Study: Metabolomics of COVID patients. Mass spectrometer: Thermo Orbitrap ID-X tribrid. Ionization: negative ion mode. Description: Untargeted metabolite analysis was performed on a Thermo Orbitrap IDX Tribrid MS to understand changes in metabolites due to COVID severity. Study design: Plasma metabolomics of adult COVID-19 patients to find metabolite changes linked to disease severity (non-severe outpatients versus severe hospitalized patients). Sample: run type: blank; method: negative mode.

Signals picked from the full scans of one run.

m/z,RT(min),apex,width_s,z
167.9145,0.86,2.9e4,75,-
259.9035,0.86,1.7e4,76,-
171.9427,0.86,1.7e4,5,-
179.0520,0.87,4.6e5,5,1
225.0565,0.87,3.4e5,5,1
215.0279,0.87,4.0e4,4,-
119.0323,0.87,3.4e4,5,-
327.9480,0.87,2.8e4,5,-
373.9524,0.87,2.4e4,4,-
293.0424,0.87,1.7e4,5,-
71.0123,0.87,1.4e4,5,-
323.9711,0.88,1.4e5,5,1
277.9667,0.88,5.2e4,5,-
391.9573,0.88,4.1e4,5,-
118.9216,0.88,2.8e4,20,-
143.0317,0.88,1.9e4,5,-
100.9315,0.88,7.0e5,2,-
114.9316,0.90,1.8e5,5,-
89.0238,0.90,2.9e4,4,-
235.9268,0.90,1.4e4,12,-
235.9278,0.90,1.4e4,11,-
212.9061,0.91,2.3e4,40,-
237.9185,0.92,2.1e4,5,-
320.8790,0.93,2.6e4,29,-
100.9314,0.94,7.1e5,4,-
290.8471,0.94,1.4e4,30,-
192.9244,0.95,1.2e5,72,-
209.0620,0.95,1.7e4,5,-
307.8490,0.96,7.7e4,71,-
309.8493,0.97,5.6e4,75,-
184.9117,0.97,5.3e4,5,-
463.7579,0.97,1.5e4,69,-
392.8375,0.98,1.8e4,72,-
311.8448,0.98,2.1e4,72,-
116.9236,0.99,2.5e4,2,-
353.8482,0.99,1.6e4,11,-
460.9122,1.00,1.9e4,76,-
469.7707,1.03,2.1e4,68,-
235.9136,1.03,1.4e4,8,-
343.9870,1.04,4.8e5,550,1
